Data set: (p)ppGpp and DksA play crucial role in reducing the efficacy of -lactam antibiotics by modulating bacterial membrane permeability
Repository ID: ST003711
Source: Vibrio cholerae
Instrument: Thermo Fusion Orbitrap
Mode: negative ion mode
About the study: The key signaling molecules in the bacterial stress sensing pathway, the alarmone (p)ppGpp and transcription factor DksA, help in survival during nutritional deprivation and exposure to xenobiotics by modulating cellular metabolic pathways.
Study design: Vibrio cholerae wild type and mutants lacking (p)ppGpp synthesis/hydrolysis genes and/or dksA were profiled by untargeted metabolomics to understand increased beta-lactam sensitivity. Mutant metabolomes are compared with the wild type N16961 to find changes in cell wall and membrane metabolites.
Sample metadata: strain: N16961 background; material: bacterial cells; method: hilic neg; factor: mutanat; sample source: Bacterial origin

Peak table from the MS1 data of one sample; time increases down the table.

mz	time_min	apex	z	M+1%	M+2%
143.0349	6.35	6.9e3	-	-	-
846.8009	6.35	6.4e3	-	-	-
281.0046	6.35	6.0e3	-	-	-
196.8949	6.38	5.4e4	-	-	-
266.0705	6.38	4.4e4	1	16	-
507.9795	6.38	3.5e4	-	-	-
410.0026	6.38	2.8e4	-	-	-
180.9309	6.38	2.3e4	-	-	-
412.8827	6.38	2.1e4	-	-	-
476.9584	6.38	1.8e4	-	-	-
741.8898	6.38	1.6e4	-	-	-
196.9508	6.38	1.6e4	-	-	-
670.0325	6.38	1.3e4	-	-	-
779.8451	6.38	1.3e4	-	-	-
140.0117	6.38	1.2e4	-	-	-
234.9006	6.38	1.1e4	-	-	-
152.9957	6.38	1.0e4	-	-	-
444.0680	6.38	9.7e3	-	-	-
96.9811	6.38	9.2e3	-	-	-
646.7925	6.38	8.3e3	-	-	-
447.9585	6.40	4.8e4	-	-	-
545.9355	6.40	3.0e4	-	-	-
174.9469	6.40	2.8e4	-	-	-
258.0386	6.40	2.7e4	-	-	-
643.9126	6.40	2.0e4	-	-	-
334.0077	6.40	1.9e4	-	-	-
296.0518	6.40	1.7e4	-	-	-
681.8688	6.40	1.5e4	-	-	-
431.9846	6.40	1.4e4	-	-	-
215.0458	6.40	1.3e4	-	-	-
610.0116	6.40	1.2e4	-	-	-
512.0342	6.40	1.1e4	-	-	-
174.0883	6.40	1.1e4	-	-	-
287.9814	6.40	9.8e3	-	-	-
198.0173	6.40	9.3e3	-	-	-
469.9405	6.40	9.0e3	-	-	-
131.0824	6.40	8.1e3	-	-	-
665.8946	6.40	7.3e3	-	-	-
125.8998	6.40	6.3e3	-	-	-
191.1077	6.40	6.2e3	-	-	-
432.9115	6.40	4.9e3	-	-	-
558.1822	6.43	3.9e4	-	-	-
498.1611	6.43	1.9e4	-	-	-
530.8883	6.43	1.6e4	-	-	-
485.9146	6.43	1.5e4	-	-	-
583.8913	6.43	1.4e4	-	-	-
612.8917	6.43	1.4e4	-	-	-
596.1383	6.43	1.2e4	-	-	-
332.8778	6.43	1.2e4	-	-	-
373.2095	6.43	1.1e4	-	-	-
567.9172	6.43	1.0e4	-	-	-
764.7986	6.43	8.9e3	-	-	-
282.2522	6.43	7.8e3	-	-	-
666.8213	6.43	7.6e3	-	-	-
314.9057	6.46	4.7e4	-	-	-
289.1156	6.46	4.5e4	-	-	-
466.8123	6.46	4.1e4	-	-	-
439.0965	6.46	2.7e4	-	-	-
450.8385	6.46	2.6e4	-	-	-
487.1449	6.46	2.3e4	-	-	-
427.1241	6.46	2.0e4	-	-	-
252.0393	6.46	1.7e4	-	-	-
548.8154	6.46	1.6e4	-	-	-
700.7226	6.46	1.5e4	-	-	-
684.7483	6.46	1.1e4	-	-	-
525.1009	6.46	1.1e4	-	-	-
738.6781	6.46	1.1e4	-	-	-
106.0409	6.46	1.1e4	-	-	-
270.0033	6.46	8.2e3	-	-	-
504.7683	6.49	3.3e4	-	-	-
488.7943	6.49	2.3e4	-	-	-
602.7455	6.49	2.3e4	-	-	-
624.7273	6.49	1.9e4	-	-	-
586.7715	6.49	1.8e4	-	-	-
640.7016	6.49	1.5e4	-	-	-
312.8690	6.49	1.3e4	-	-	-
722.7045	6.49	1.2e4	-	-	-
526.7503	6.49	9.7e3	-	-	-
350.8248	6.49	9.6e3	-	-	-
391.0212	6.49	8.7e3	-	-	-
608.7531	6.49	8.7e3	-	-	-
474.9218	6.49	8.2e3	-	-	-
472.8204	6.49	7.4e3	-	-	-
195.0510	6.49	6.1e3	-	-	-
103.0399	6.49	5.2e3	-	-	-
858.6368	6.49	5.2e3	-	-	-
306.8352	6.52	4.2e4	-	-	-
352.8615	6.52	3.4e4	-	-	-
178.0721	6.52	3.2e4	-	-	-
442.7680	6.52	2.3e4	-	-	-
318.1309	6.52	2.3e4	-	-	-
376.9449	6.52	1.5e4	-	-	-
220.9711	6.52	1.3e4	-	-	-
276.9499	6.52	1.1e4	-	-	-
578.7009	6.52	1.1e4	-	-	-
406.7913	6.52	1.0e4	-	-	-
542.7243	6.52	8.6e3	-	-	-
390.8173	6.52	8.5e3	-	-	-
776.6336	6.52	8.3e3	-	-	-
480.7240	6.52	7.6e3	-	-	-
297.2437	6.52	7.6e3	-	-	-
288.8247	6.52	7.4e3	-	-	-
334.8510	6.52	6.7e3	-	-	-
546.7531	6.52	6.6e3	-	-	-
252.9054	6.52	6.4e3	-	-	-
506.7666	6.52	6.1e3	-	-	-
490.7927	6.52	5.3e3	-	-	-
171.8742	6.52	5.2e3	-	-	-
123.0086	6.52	5.1e3	-	-	-
570.7975	6.52	5.1e3	-	-	-
155.0097	6.52	4.8e3	-	-	-
426.7940	6.55	2.0e4	-	-	-
277.1519	6.55	1.7e4	-	-	-
562.7269	6.55	1.5e4	-	-	-
366.7911	6.55	1.2e4	-	-	-
760.6602	6.55	9.1e3	-	-	-
328.8173	6.55	8.1e3	-	-	-
288.1567	6.55	7.5e3	-	-	-
698.6598	6.55	7.2e3	-	-	-
185.1547	6.55	6.6e3	-	-	-
110.0246	6.55	6.5e3	-	-	-
580.6988	6.55	6.4e3	-	-	-
300.8902	6.55	6.1e3	-	-	-
600.6830	6.55	5.8e3	-	-	-
466.7474	6.55	5.4e3	-	-	-
360.9709	6.55	5.2e3	-	-	-
135.9708	6.55	5.0e3	-	-	-
116.9723	6.58	4.9e4	-	-	-
260.1617	6.58	3.8e4	-	-	-
154.9281	6.58	3.1e4	-	-	-
290.8613	6.58	2.7e4	-	-	-
172.8990	6.58	2.3e4	-	-	-
404.8123	6.58	1.8e4	-	-	-
388.8384	6.58	1.7e4	-	-	-
380.7678	6.58	1.4e4	-	-	-
292.8586	6.58	1.3e4	-	-	-
268.8794	6.58	1.2e4	-	-	-
444.7655	6.58	1.2e4	-	-	-
91.0300	6.58	1.1e4	-	-	-
196.9447	6.58	1.0e4	-	-	-
428.7915	6.58	9.7e3	-	-	-
166.0509	6.58	8.3e3	-	-	-
96.0089	6.58	8.1e3	-	-	-
410.8202	6.58	7.4e3	-	-	-
402.7497	6.58	7.1e3	-	-	-
518.6981	6.58	7.0e3	-	-	-
516.7009	6.58	7.0e3	-	-	-
294.0825	6.58	7.0e3	-	-	-
251.1302	6.58	6.9e3	-	-	-
135.8946	6.58	6.6e3	-	-	-
502.7243	6.58	6.4e3	-	-	-
482.7215	6.58	5.8e3	-	-	-
177.0920	6.58	4.9e3	-	-	-
183.1026	6.58	4.7e3	-	-	-
113.0606	6.58	4.7e3	-	-	-
308.8326	6.61	1.5e4	-	-	-
364.7939	6.61	1.5e4	-	-	-
156.9252	6.61	1.1e4	-	-	-
464.7498	6.61	9.6e3	-	-	-
387.2252	6.61	9.3e3	-	-	-
78.9187	6.61	7.8e3	-	-	-
298.9318	6.61	7.6e3	-	-	-
564.7247	6.61	7.1e3	-	-	-
524.7716	6.61	6.5e3	-	-	-
80.9166	6.61	5.5e3	-	-	-
540.6800	6.61	5.5e3	-	-	-
448.7761	6.61	5.1e3	-	-	-
281.9789	6.61	5.0e3	-	-	-
194.9059	6.61	4.9e3	-	-	-
538.6828	6.61	4.8e3	-	-	-
116.9284	6.64	2.1e4	-	-	-
155.0654	6.64	1.6e4	-	-	-
344.7912	6.64	9.7e3	-	-	-
155.0461	6.64	6.7e3	-	-	-
222.9681	6.64	6.5e3	-	-	-
294.1793	6.64	6.4e3	-	-	-
366.8565	6.64	6.2e3	-	-	-
112.8959	6.64	5.9e3	-	-	-
213.1860	6.64	5.1e3	-	-	-
112.9991	6.64	5.1e3	-	-	-
115.0763	6.67	3.5e4	-	-	-
274.1412	6.67	1.3e4	-	-	-
440.7239	6.67	7.2e3	-	-	-
418.7238	6.67	5.8e3	-	-	-
92.0252	6.67	5.6e3	-	-	-
158.0821	6.67	5.1e3	-	-	-
438.7265	6.67	5.1e3	-	-	-
348.8199	6.67	4.9e3	-	-	-
134.0470	6.70	3.9e4	-	-	-
539.1389	6.70	3.5e4	-	-	-
601.1393	6.70	2.1e4	-	-	-
341.1090	6.70	1.7e4	-	-	-
406.8098	6.70	1.1e4	-	-	-
549.1676	6.70	1.1e4	-	-	-
661.1608	6.70	1.0e4	-	-	-
390.8359	6.70	9.4e3	-	-	-
135.9208	6.70	9.4e3	-	-	-
541.1354	6.70	9.2e3	-	-	-
244.8349	6.70	7.6e3	-	-	-
239.0167	6.70	7.2e3	-	-	-
205.1598	6.70	6.9e3	-	-	-
636.6599	6.70	5.8e3	-	-	-
118.0409	6.70	5.5e3	-	-	-
586.7905	6.70	5.1e3	-	-	-
454.7006	6.70	5.0e3	-	-	-
108.0215	6.70	4.7e3	-	-	-
108.9018	6.73	5.5e4	-	-	-
628.1543	6.73	4.2e4	1	24	-
83.0249	6.73	2.2e4	-	-	-
169.8772	6.73	1.5e4	-	-	-
486.8155	6.73	1.0e4	-	-	-
373.2095	6.73	7.6e3	-	-	-
404.7471	6.73	7.0e3	-	-	-
500.7268	6.73	7.0e3	-	-	-
470.8415	6.73	6.0e3	-	-	-
159.1025	6.73	5.9e3	-	-	-
246.8320	6.73	5.8e3	-	-	-
535.5863	6.73	5.6e3	-	-	-
279.2332	6.73	5.5e3	-	-	-
241.1810	6.73	5.4e3	-	-	-
92.9278	6.76	3.5e4	-	-	-
167.8775	6.76	1.8e4	-	-	-
382.7652	6.76	1.3e4	-	-	-
266.8169	6.76	9.9e3	-	-	-
462.7711	6.76	8.6e3	-	-	-
396.9088	6.76	8.1e3	-	-	-
274.8874	6.76	8.0e3	-	-	-
268.8141	6.76	7.3e3	-	-	-
504.7870	6.76	6.7e3	-	-	-
464.7684	6.76	6.7e3	-	-	-
284.7881	6.76	5.8e3	-	-	-
560.7481	6.76	5.5e3	-	-	-
93.0092	6.76	4.8e3	-	-	-
110.8989	6.79	3.7e4	-	-	-
94.9249	6.79	2.3e4	-	-	-
372.8644	6.79	8.4e3	-	-	-
131.0712	6.79	8.2e3	-	-	-
102.9566	6.79	7.1e3	-	-	-
435.2698	6.79	5.8e3	-	-	-
420.7211	6.79	5.5e3	-	-	-
542.7429	6.79	5.2e3	-	-	-
375.2486	6.79	5.0e3	-	-	-
446.7970	6.79	5.0e3	-	-	-
408.8283	6.79	4.8e3	-	-	-
144.1109	6.82	3.5e4	-	-	-
105.0192	6.82	2.6e4	-	-	-
176.8433	6.82	1.7e4	-	-	-
185.1183	6.82	1.2e4	-	-	-
143.9155	6.82	1.1e4	-	-	-
150.0018	6.82	1.0e4	-	-	-
282.7908	6.82	8.9e3	-	-	-
248.9735	6.82	7.8e3	-	-	-
237.0717	6.82	7.7e3	-	-	-
140.9860	6.82	7.6e3	-	-	-
488.8130	6.82	7.2e3	-	-	-
584.7926	6.82	7.0e3	-	-	-
160.9113	6.82	6.8e3	-	-	-
225.1861	6.82	6.3e3	-	-	-
473.2184	6.82	5.8e3	-	-	-
212.8741	6.82	5.7e3	-	-	-
478.7449	6.82	5.4e3	-	-	-
169.0869	6.82	5.0e3	-	-	-
270.2158	6.82	4.7e3	-	-	-
273.0319	6.85	1.9e4	-	-	-
251.0708	6.85	1.7e4	-	-	-
231.1352	6.85	1.1e4	-	-	-
330.8147	6.85	9.5e3	-	-	-
223.0201	6.85	7.4e3	-	-	-
270.9161	6.85	7.1e3	-	-	-
568.8186	6.85	5.8e3	-	-	-
494.8860	6.85	5.7e3	-	-	-
163.0400	6.85	4.8e3	-	-	-
682.7695	6.85	4.8e3	-	-	-
254.8848	6.88	1.8e4	-	-	-
174.9924	6.88	1.3e4	-	-	-
199.1340	6.88	1.1e4	-	-	-
510.8599	6.88	1.1e4	-	-	-
143.9913	6.88	8.8e3	-	-	-
117.0555	6.88	8.4e3	-	-	-
502.7895	6.88	8.0e3	-	-	-
215.0099	6.88	7.0e3	-	-	-
119.9468	6.88	6.6e3	-	-	-
151.0400	6.88	5.6e3	-	-	-
112.0232	6.88	5.2e3	-	-	-
227.0440	6.91	3.1e4	-	-	-
118.9694	6.91	2.6e4	-	-	-
201.0255	6.91	2.3e4	-	-	-
325.0211	6.91	1.2e4	-	-	-
242.9855	6.91	7.6e3	-	-	-
378.2280	6.91	7.2e3	-	-	-
135.0311	6.91	6.4e3	-	-	-
362.9770	6.91	6.3e3	-	-	-
158.9117	6.91	6.3e3	-	-	-
122.0327	6.91	6.2e3	-	-	-
167.9832	6.91	4.9e3	-	-	-
127.0763	6.91	4.8e3	-	-	-
725.2362	6.94	3.8e4	1	33	-
178.8429	6.94	1.4e4	-	-	-
178.8404	6.94	1.1e4	-	-	-
159.9652	6.94	9.2e3	-	-	-
336.8878	6.94	8.5e3	-	-	-
124.0402	6.94	7.5e3	-	-	-
360.9326	6.94	6.9e3	-	-	-
110.0358	6.94	6.3e3	-	-	-
256.8822	6.94	6.3e3	-	-	-
144.0664	6.94	5.9e3	-	-	-
606.7765	6.94	5.6e3	-	-	-
480.7423	6.94	5.5e3	-	-	-
220.8872	6.94	5.2e3	-	-	-
228.0045	6.94	5.1e3	-	-	-
232.8375	6.94	5.0e3	-	-	-
94.0297	6.94	4.9e3	-	-	-
134.0471	6.97	4.3e4	-	-	-
310.8513	6.97	1.1e4	-	-	-
354.8594	6.97	7.5e3	-	-	-
136.0403	6.97	6.7e3	-	-	-
230.0225	6.97	6.7e3	-	-	-
312.1722	6.97	6.2e3	-	-	-
452.8366	6.97	6.2e3	-	-	-
246.8143	6.97	6.1e3	-	-	-
262.8456	6.97	5.5e3	-	-	-
378.8855	6.97	5.3e3	-	-	-
127.0148	6.97	5.0e3	-	-	-
143.0712	7.00	3.1e4	-	-	-
278.9293	7.00	3.0e4	-	-	-
326.8253	7.00	1.1e4	-	-	-
134.9255	7.00	1.1e4	-	-	-
180.8400	7.00	9.5e3	-	-	-
247.0491	7.00	9.4e3	-	-	-
370.8151	7.00	9.4e3	-	-	-
368.8932	7.00	8.0e3	-	-	-
346.7886	7.00	8.0e3	-	-	-
228.8481	7.00	7.6e3	-	-	-
416.8408	7.00	6.9e3	-	-	-
171.0661	7.00	6.7e3	-	-	-
600.7666	7.00	6.6e3	-	-	-
94.9804	7.00	6.2e3	-	-	-
540.7454	7.00	5.6e3	-	-	-
270.8588	7.03	3.2e4	-	-	-
334.8384	7.03	2.7e4	-	-	-
432.8154	7.03	2.4e4	-	-	-
236.8613	7.03	2.1e4	-	-	-
530.7927	7.03	1.8e4	-	-	-
160.9492	7.03	1.7e4	-	-	-
370.8333	7.03	1.7e4	-	-	-
468.8104	7.03	1.4e4	-	-	-
116.9594	7.03	1.3e4	-	-	-
272.8561	7.03	1.3e4	-	-	-
424.8023	7.03	1.0e4	-	-	-
223.0824	7.03	5.1e3	-	-	-
350.8696	7.05	5.4e4	-	-	-
394.8595	7.05	3.9e4	-	-	-
296.8825	7.05	3.5e4	-	-	-
492.8368	7.05	2.6e4	-	-	-
448.8468	7.05	2.4e4	-	-	-
224.1657	7.05	1.7e4	-	-	-
352.8679	7.05	1.5e4	-	-	-
396.8576	7.05	1.5e4	-	-	-
254.8907	7.05	1.4e4	-	-	-
628.7688	7.05	1.1e4	-	-	-
298.8805	7.05	7.8e3	-	-	-
430.8549	7.05	7.2e3	-	-	-
380.8440	7.05	5.8e3	-	-	-
378.8645	7.08	5.4e4	-	-	-
280.8876	7.08	5.0e4	-	-	-
134.0471	7.08	4.7e4	-	-	-
156.9657	7.08	4.2e4	-	-	-
157.0097	7.08	3.0e4	-	-	-
157.0139	7.08	2.6e4	-	-	-
590.8141	7.08	2.2e4	-	-	-
564.7900	7.08	1.9e4	-	-	-
156.4688	7.08	1.8e4	-	-	-
546.8237	7.08	1.8e4	-	-	-
386.8647	7.08	1.8e4	-	-	-
484.8417	7.08	1.7e4	-	-	-
380.8627	7.08	1.6e4	-	-	-
662.7669	7.08	1.6e4	-	-	-
590.8501	7.08	1.5e4	-	-	-
450.8449	7.08	1.4e4	-	-	-
282.8857	7.08	1.0e4	-	-	-
434.8310	7.08	7.6e3	-	-	-
630.7855	7.08	6.8e3	-	-	-
298.8994	7.08	5.0e3	-	-	-
550.8785	7.11	5.8e4	-	-	-
648.8557	7.11	5.7e4	-	-	-
114.9801	7.11	5.4e4	-	-	-
324.9137	7.11	4.5e4	-	-	-
476.8415	7.11	4.3e4	-	-	-
356.9414	7.11	4.0e4	-	-	-
396.8939	7.11	3.7e4	-	-	-
384.8671	7.11	3.5e4	-	-	-
298.9169	7.11	3.3e4	-	-	-
242.9504	7.11	3.2e4	-	-	-
286.8901	7.11	3.2e4	-	-	-
688.7908	7.11	3.0e4	-	-	-
139.9755	7.11	3.0e4	-	-	-
674.7941	7.11	2.8e4	-	-	-
330.8980	7.11	2.8e4	-	-	-
426.8776	7.11	2.7e4	-	-	-
606.8637	7.11	2.7e4	-	-	-
